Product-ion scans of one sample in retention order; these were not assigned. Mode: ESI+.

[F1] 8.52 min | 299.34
+++ (>30%)	239.2532 267.1322 281.1469 282.2781
++ (5-30%)	197.0614 198.2393 211.2204 213.0892 215.2234 225.1271 240.1210 241.2584 249.2610 253.1715 254.2439 255.2929 256.2802 257.2843 263.2083 268.1942 271.2354 284.2582

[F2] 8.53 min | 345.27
+++ (>30%)	285.2230 313.1690 317.2865 327.1723
++ (5-30%)	245.2258 253.2332 257.2798 267.0271 271.2447 273.0897 286.0929 295.2122 299.1616 300.2108 301.2370 303.2675 309.1938 314.2134 314.9285 328.1996 330.0279 331.2045

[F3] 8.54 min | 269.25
+++ (>30%)	237.1057 241.1859 251.2073
++ (5-30%)	169.1898 195.0395 197.2111 205.1836 207.1616 209.2033 210.1632 211.1753 213.1784 219.0979 223.2427 225.2275 227.2079 233.1967 238.2804 252.0954 253.2305 254.2412 260.0310

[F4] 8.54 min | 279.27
+++ (>30%)	247.0886 261.2663
++ (5-30%)	191.1267 201.1505 205.1538 219.2106 221.1913 229.1857 233.1720 235.2651 237.2030 248.1728 251.2104 262.2044 264.3018 265.1119
+ (<5%)	147.0193 177.1583 180.1863 234.2120

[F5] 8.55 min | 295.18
+++ (>30%)	235.1364 263.0952 277.1631
++ (5-30%)	179.1317 207.2524 221.2057 231.2446 232.9942 236.1274 237.2199 245.1638 249.1142 251.1699 252.1578 253.2209 264.2431 267.2415 278.2521 286.0245
+ (<5%)	167.1099 239.1448 259.3082

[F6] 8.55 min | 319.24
+++ (>30%)	259.1955 287.2338 291.2802 301.1491
++ (5-30%)	219.1600 227.1565 231.1343 232.2222 233.2057 245.1381 249.1619 255.2709 257.2692 260.2488 269.2480 273.2088 275.1830 277.2122 283.1028 302.2430 305.2960 310.3029

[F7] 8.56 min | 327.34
+++ (>30%)	253.2172 267.3076 281.2610 295.1259 299.3117 309.2328
++ (5-30%)	189.1349 199.0884 235.2712 238.9495 242.1040 254.2597 268.2632 271.1569 283.2164 284.1203 285.2830 291.3041 296.1778 297.1535 300.1721 311.2839

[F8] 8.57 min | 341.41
+++ (>30%)	267.1602 281.2283 299.1024 309.2648 313.1593 323.2118
++ (5-30%)	249.1607 253.2328 259.1622 263.3195 279.1746 282.3286 295.1674 296.2103 297.0444 305.3461 310.2282 311.3382 324.2814 325.1696 326.2907 333.1609

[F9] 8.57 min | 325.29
+++ (>30%)	265.1063 293.2280 307.1979
++ (5-30%)	235.2062 237.1177 251.1592 263.2117 269.1617 275.0831 279.1819 281.1589 283.2510 289.1949 297.2617 298.0836 308.2148 310.2584
+ (<5%)	197.1861 236.2823 238.1312 257.0927

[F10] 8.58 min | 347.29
+++ (>30%)	287.2948 315.1558 319.2747 329.1688
++ (5-30%)	243.1984 244.9941 255.1535 259.1437 271.3410 273.2170 274.2254 283.0637 285.2219 288.2520 291.1520 301.2581 303.2483 304.3358 308.8651 316.2411 318.3754 330.2798

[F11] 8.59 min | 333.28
+++ (>30%)	273.2705 289.1200 301.1953 305.3391 315.1860
++ (5-30%)	143.1002 233.2190 245.2330 247.2498 251.1841 257.0885 259.1846 260.2867 274.2208 277.1952 283.1589 287.1529 291.1988 297.3651 302.1241 303.0294 316.3648

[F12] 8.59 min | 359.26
+++ (>30%)	299.2350 315.2808 327.1685 331.0880 341.2344
++ (5-30%)	253.0333 255.0904 261.0372 281.1692 282.2794 283.2878 285.1466 295.2576 303.1675 309.3160 313.2668 317.3682 323.2732 328.1968 329.3880 342.2167 344.2451

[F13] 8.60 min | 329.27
+++ (>30%)	269.3049 297.1669 311.1895
++ (5-30%)	213.2326 251.2622 255.2712 270.2865 271.2568 273.0884 279.2607 283.2734 284.2672 285.3109 286.2508 287.2262 293.3062 298.2414 299.2380 301.1568 302.2298 312.1677 319.9945

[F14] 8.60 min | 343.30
+++ (>30%)	283.1746 311.2633 315.2297 325.1724
++ (5-30%)	195.0749 213.2000 265.1268 267.3092 269.2256 271.3381 281.2788 297.3575 298.1317 299.1625 299.8409 301.2468 307.3087 312.1378 326.2000 327.3393 328.2730 334.4079

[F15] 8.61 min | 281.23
+++ (>30%)	249.1449 263.1426
++ (5-30%)	193.2393 207.1862 217.0621 221.2232 223.1620 231.0687 235.1576 237.0985 239.2366 245.1264 251.2667 253.1730 264.1464 265.1987 266.2952 266.9980
+ (<5%)	181.1366 219.0531 236.1809

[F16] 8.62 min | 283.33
+++ (>30%)	223.0829 251.1992 265.1550
++ (5-30%)	205.1953 210.1495 213.1749 224.1567 225.1589 227.1415 233.1626 237.0451 239.2782 240.2571 241.2573 247.1799 248.1633 252.1740 255.2202 256.1538 266.1963 267.2538 274.7631

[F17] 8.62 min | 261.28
+++ (>30%)	201.1733 229.1359 233.1946 243.1492
++ (5-30%)	187.0580 202.2081 205.2017 215.1459 216.2098 217.1576 218.1865 219.2303 225.2375 230.2221 244.1755 246.1681
+ (<5%)	177.2205 188.1706 189.1339 247.1879

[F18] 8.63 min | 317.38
+++ (>30%)	243.1004 257.2523 271.2809 285.1549 289.2616 299.1792 300.1462
++ (5-30%)	215.1054 229.1485 239.2250 244.0625 245.2980 247.2357 258.2592 261.1754 273.2004 274.2250 275.3051 286.2401 290.2794 302.2804 310.1870

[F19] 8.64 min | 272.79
+++ (>30%)	212.1321 213.1841 240.1485 241.1210 245.1794 254.1461 255.1552
++ (5-30%)	198.1718 199.2132 208.2391 215.2165 216.2008 227.1497 228.2267 229.1195 230.0928 231.1700 237.2709 243.0988 244.1689 256.2863 258.1831

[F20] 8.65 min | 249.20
+++ (>30%)	217.1551 231.1429
++ (5-30%)	175.1305 189.1894 193.1739 203.2302 205.2451 207.1808 221.2086 232.2018
+ (<5%)	161.1903 213.1427 219.0890 234.2355

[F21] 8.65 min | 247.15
+++ (>30%)	187.2015 203.1435 215.0957 219.2215 229.1145
++ (5-30%)	159.1878 173.1365 175.1668 188.0894 189.2162 191.1307 201.1080 202.2301 204.2222 205.0944 211.2579 216.0066 217.2290 230.1262 232.1738 233.1462
+ (<5%)	177.1523

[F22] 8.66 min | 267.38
+++ (>30%)	207.2058 225.2284 235.0702 239.1745 249.2357 250.1602
++ (5-30%)	165.2027 166.1660 179.1776 193.1532 194.1421 208.1577 209.2169 211.1953 222.1199 223.1741 224.2825 231.2383 236.0796 240.1586 251.0723 252.1369

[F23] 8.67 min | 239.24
+++ (>30%)	179.1199 207.1573 211.1678 221.2323
++ (5-30%)	150.9597 163.0894 165.1785 176.9207 183.1631 189.0456 193.2389 195.1303 197.0935 203.1208 222.0812 224.2465 230.2434
+ (<5%)	125.0077 135.1506 136.9845 175.0813 212.1814

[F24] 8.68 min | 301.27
+++ (>30%)	241.1823 255.1711 269.2322 270.1917 273.1257 283.2047 284.1837 286.0767
++ (5-30%)	199.2233 200.2363 213.0941 222.9365 227.2366 228.2453 242.0671 245.2751 256.0601 257.1589 259.3105 265.1591 272.2002 274.1741

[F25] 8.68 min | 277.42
+++ (>30%)	245.0928 246.1408 259.1404 260.2222
++ (5-30%)	189.2083 200.1693 203.1165 204.1544 207.2465 217.1199 218.2184 221.2060 231.1129 232.2612 233.1537 235.2252 247.2805 249.1825 250.2397 261.1011 262.1481 262.9206

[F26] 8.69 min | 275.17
+++ (>30%)	215.1241 243.1080 247.1851 257.1749
++ (5-30%)	187.1632 201.0804 202.1904 203.2267 217.1479 219.1422 225.1590 229.1306 231.1542 232.2417 233.2352 239.2438 258.1411 260.2496
+ (<5%)	175.1041 197.0654 211.1777 245.2281

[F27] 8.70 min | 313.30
+++ (>30%)	253.1369 281.1810 285.2125 295.1936
++ (5-30%)	209.1377 226.2530 239.2147 240.2463 254.2847 255.1450 257.1697 263.3144 267.2650 269.1567 270.2920 271.2320 277.2572 282.1879 286.3422 296.1372 297.3501 304.2591

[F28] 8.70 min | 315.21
+++ (>30%)	255.1990 283.0971 287.1107 297.2523
++ (5-30%)	216.0809 227.2486 228.1350 229.2427 237.0228 241.2124 242.2973 256.1519 259.2174 265.2885 269.1245 270.1645 271.2170 273.2201 279.2638 280.3465 284.1795 298.3069

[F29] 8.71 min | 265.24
+++ (>30%)	233.1007 247.1687
++ (5-30%)	177.2184 191.1222 205.1707 207.1674 209.1521 215.2125 219.1630 221.2470 223.1680 229.1791 237.1002 248.2403 250.1499
+ (<5%)	201.1904 206.1807

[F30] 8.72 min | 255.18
+++ (>30%)	195.1930 223.1178 227.1588 237.1863
++ (5-30%)	167.1341 181.1185 197.1938 199.0387 209.1627 211.1447 212.0717 213.2136 219.2615 238.2044 240.2551
+ (<5%)	183.2192 193.1038 196.1062 210.0483 216.7701 226.2152 228.1705

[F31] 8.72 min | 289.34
+++ (>30%)	229.1183 257.2135 271.1431 272.2682
++ (5-30%)	187.0344 189.0746 201.2291 203.1871 215.1884 230.2928 231.2661 239.2347 243.2033 245.1579 246.2343 247.1994 258.1374 259.1732 261.2781 262.2961 274.2632 275.2083

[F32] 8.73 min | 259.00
+++ (>30%)	199.1073 226.1814 227.1392 231.1559 241.1226 242.2058
++ (5-30%)	114.0297 146.1635 171.1708 198.1667 203.2268 209.2655 213.1959 214.1657 215.1356 216.1055 217.1647 223.1813 229.2428 230.2035 240.1669 244.2266

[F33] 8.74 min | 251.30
+++ (>30%)	219.0879 233.1154
++ (5-30%)	146.0771 163.0105 177.1938 191.1331 193.1615 195.2245 201.1557 205.1659 207.0701 209.1923 215.1669 220.1462 223.1772 234.2170
+ (<5%)	192.1279 208.0484

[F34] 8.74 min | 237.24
+++ (>30%)	177.0889 205.1235 219.1924
++ (5-30%)	149.1619 153.0855 159.2095 163.1291 167.1600 179.0707 181.1828 191.2088 193.1197 195.1828 209.1570 220.1590 222.0469
+ (<5%)	175.0325 207.1074

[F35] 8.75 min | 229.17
+++ (>30%)	169.0791 197.0767 201.0607 211.1449
++ (5-30%)	145.1878 155.1454 157.1282 159.0606 171.1590 173.2053 179.0672 183.1548 185.0742 186.1797 187.0771 193.0510 212.1883 214.1329
+ (<5%)	202.1908 213.1142

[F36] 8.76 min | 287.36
+++ (>30%)	227.1618 228.1331 242.2273 255.1307 256.2189 259.2244 269.1681 270.2882
++ (5-30%)	199.0330 200.2214 214.1026 215.2672 229.1877 241.2859 243.2458 244.2297 245.2499 258.2276 260.2128 271.3181 272.2220 273.2870

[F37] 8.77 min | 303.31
+++ (>30%)	243.2173 259.1412 271.2068 275.2834 285.2379
++ (5-30%)	201.2236 203.2053 215.1455 217.2782 229.1911 230.2556 244.2676 245.1667 247.1631 257.2344 258.0592 261.3041 272.2528 273.2220 286.2397 287.2109 293.8687

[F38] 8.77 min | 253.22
+++ (>30%)	221.0838 235.1080
++ (5-30%)	161.1355 179.0605 189.1420 193.1692 195.1589 203.1887 207.1167 211.2648 225.1550 236.1366
+ (<5%)	197.1365 217.2488 223.1055 237.0432

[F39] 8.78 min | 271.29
+++ (>30%)	211.2016 229.1755 239.1026 243.1610 253.1712 254.2630
++ (5-30%)	175.0596 183.0099 197.2342 198.1832 201.0787 207.2280 212.1730 213.1310 225.1452 227.1982 228.1993 240.1292 241.1750 242.0690 244.1702 256.2496

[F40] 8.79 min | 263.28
+++ (>30%)	203.0591 231.1176 245.1570
++ (5-30%)	161.1793 175.1834 185.1192 189.0437 205.1034 207.2404 217.1190 218.1449 219.1746 220.2652 221.1772 227.0525 232.1317 233.2292 235.1207 246.2463
+ (<5%)	190.2147 248.1045

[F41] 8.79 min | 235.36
+++ (>30%)	86.0684 175.1657 203.0940 207.1589 217.1102
++ (5-30%)	133.1107 135.1556 147.1602 161.0385 165.0714 173.1341 176.2045 179.0681 185.2248 189.2129 191.1428 192.2203 193.0869 204.2269 208.1819 218.2112 221.2261

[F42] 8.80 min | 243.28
+++ (>30%)	183.1132 201.2139 211.0863 215.2654 225.1184 226.2759
++ (5-30%)	155.0803 159.1477 169.0643 171.1517 173.1493 179.1475 184.0553 185.1449 187.1547 197.1748 198.1304 199.0582 207.1085 216.1666 228.1902 234.0215

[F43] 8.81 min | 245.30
+++ (>30%)	185.1341 201.0910 213.1433 217.1940 227.1065
++ (5-30%)	161.1280 171.2017 175.1643 187.1693 189.1807 202.0806 203.2020 204.0313 209.0909 214.2048 216.1994 228.1372 230.1122 231.1590
+ (<5%)	159.1565 173.1177 218.1317

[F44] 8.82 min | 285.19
+++ (>30%)	225.2072 253.1874 257.1429 267.2328
++ (5-30%)	197.1155 201.1022 209.2591 211.2254 213.0646 223.1785 226.2045 235.0777 239.0980 242.0948 243.1918 249.2919 255.2988 258.1779 268.2150
+ (<5%)	167.1672 199.2433 240.2969

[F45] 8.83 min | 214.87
+++ (>30%)	171.1378 182.0719 183.1499 186.1180 187.1616 196.1675 197.2427
++ (5-30%)	114.1426 147.1894 155.1491 158.1145 159.0800 168.1437 169.0961 172.1325 173.2263 178.1356 179.1898 184.9773 198.1788 199.1567 200.1617

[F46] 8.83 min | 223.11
+++ (>30%)	163.1968 191.1896 195.0759 205.2008
++ (5-30%)	135.1548 149.0749 161.1790 165.1726 177.0854 179.1510 180.0923 181.1611 187.1314 206.1873 207.1755 208.2020 209.1715
+ (<5%)	153.0271 193.2389

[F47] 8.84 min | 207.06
+++ (>30%)	175.0705 179.0085 189.1145
++ (5-30%)	113.0527 125.0678 127.0456 133.1480 137.0863 147.1220 151.0172 163.0996 165.1378 190.1966 192.2421
+ (<5%)	161.1978 174.0636

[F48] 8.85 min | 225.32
+++ (>30%)	165.1059 183.1540 193.0978 197.1922 207.0944
++ (5-30%)	109.1212 125.0580 136.9989 141.0361 151.1120 153.0445 161.1925 167.1364 169.1787 175.1183 179.1407 181.1311 185.1098 195.1360 196.1577 208.1734 211.1950

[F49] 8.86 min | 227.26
+++ (>30%)	185.2009 195.0915 199.1201 209.1022
++ (5-30%)	114.0707 129.9764 157.1255 159.2062 167.1868 168.9538 171.1418 177.1797 181.1113 182.1257 183.1223 197.0358 198.1312 200.0774 210.2681 212.2013 213.1020
+ (<5%)	156.1568

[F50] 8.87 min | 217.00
+++ (>30%)	157.0924 175.1099 185.0563 189.1321 199.1194 202.1426
++ (5-30%)	145.0648 147.1550 149.1384 158.0826 159.0723 161.1157 171.2225 173.2175 174.1933 187.1021 188.0712 190.2070 198.0472 200.1835
+ (<5%)	203.2121 208.1643

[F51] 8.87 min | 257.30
+++ (>30%)	197.0216 213.2287 225.2154 229.0611 239.1672 242.0491
++ (5-30%)	159.1077 175.1098 183.1529 193.1723 199.1706 201.2444 211.2058 212.2635 214.1332 215.1867 221.2073 226.1584 227.2095 230.1121 240.2497 243.1453

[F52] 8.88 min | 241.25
+++ (>30%)	181.1490 195.2033 199.1973 209.1587 213.1622 223.1146
++ (5-30%)	96.1255 153.0055 167.1727 169.0339 171.1369 177.0905 182.0114 183.1364 185.2075 197.1949 198.1043 208.1019 214.1949 226.1420 231.8447
+ (<5%)	219.1390

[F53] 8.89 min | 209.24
+++ (>30%)	127.0643 149.1361 177.1585 181.1508 191.2353 194.0921
++ (5-30%)	96.0621 113.0915 121.0923 135.1186 151.0585 152.0406 153.1475 163.1981 165.1144 166.1801 167.1651 192.1596 193.2369
+ (<5%)	178.1030

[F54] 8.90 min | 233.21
+++ (>30%)	173.2022 201.1638 205.0757 215.1060
++ (5-30%)	147.1180 149.0297 159.1439 161.1364 175.2000 177.1861 187.1453 188.1257 189.1996 191.1580 196.9909 203.1826 216.2110 218.1188 219.0303
+ (<5%)	145.0367

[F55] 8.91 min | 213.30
+++ (>30%)	153.0738 171.1000 181.1118 185.1160 195.1302 198.1724
++ (5-30%)	152.1388 154.1393 155.9135 167.1753 169.1560 170.0512 177.0590 183.1361 185.9617 196.1435 199.1013
+ (<5%)	134.8853 136.9458 144.0462 197.1052

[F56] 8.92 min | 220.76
+++ (>30%)	161.0429 188.0781 189.1907 192.1770 193.1864 202.1007 203.2036
++ (5-30%)	133.1125 146.0903 147.1395 151.0880 159.1848 160.0927 162.1095 174.1824 175.1985 177.2221 178.1529 179.2242 190.1470 191.1720 206.2200

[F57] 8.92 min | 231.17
+++ (>30%)	171.1034 187.0010 189.1753 199.1218 203.2123 213.1082
++ (5-30%)	143.0946 145.1569 147.0850 157.1257 159.1738 172.1098 173.1441 175.1499 185.1402 186.1163 188.2261 190.1888 195.1440 216.2374
+ (<5%)	158.0681 201.1002

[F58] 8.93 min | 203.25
+++ (>30%)	161.1358 171.0659 175.2032 185.1982 188.0947
++ (5-30%)	105.1202 133.0709 143.0070 145.1436 147.1320 157.1483 159.0683 160.1092 173.1830 174.1607 189.2279
+ (<5%)	172.0969

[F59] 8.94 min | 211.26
+++ (>30%)	151.1801 169.1482 179.1457 183.2236 193.1282 196.2449
++ (5-30%)	97.1086 119.1145 137.1743 143.0786 155.1388 165.1459 167.0752 181.1039 194.2029 197.2235
+ (<5%)	135.1071 180.0053

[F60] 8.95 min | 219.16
+++ (>30%)	159.0530 177.1148 187.1543 191.0312 201.0986
++ (5-30%)	131.1151 145.0702 149.1738 160.0667 161.1898 162.1233 163.2134 173.1888 175.0856 175.9961 188.9688 203.2123 204.1467 205.0587
+ (<5%)	146.9880 186.1759

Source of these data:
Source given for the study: uncultured eukaryote
Acquired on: LTQ XL
Preparation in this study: Seawater dissolved organic matter extracted on PPL resin, eluted with methanol; LTQ XL mass spectrometry.
This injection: material: marine dissolved organic matter from seawater; extract: PPL resin solid-phase extraction, methanol eluate; method: LTQ XL; setting: pier seawater
Study: SIO Pierwater Marine DOM extract by PPL Resin
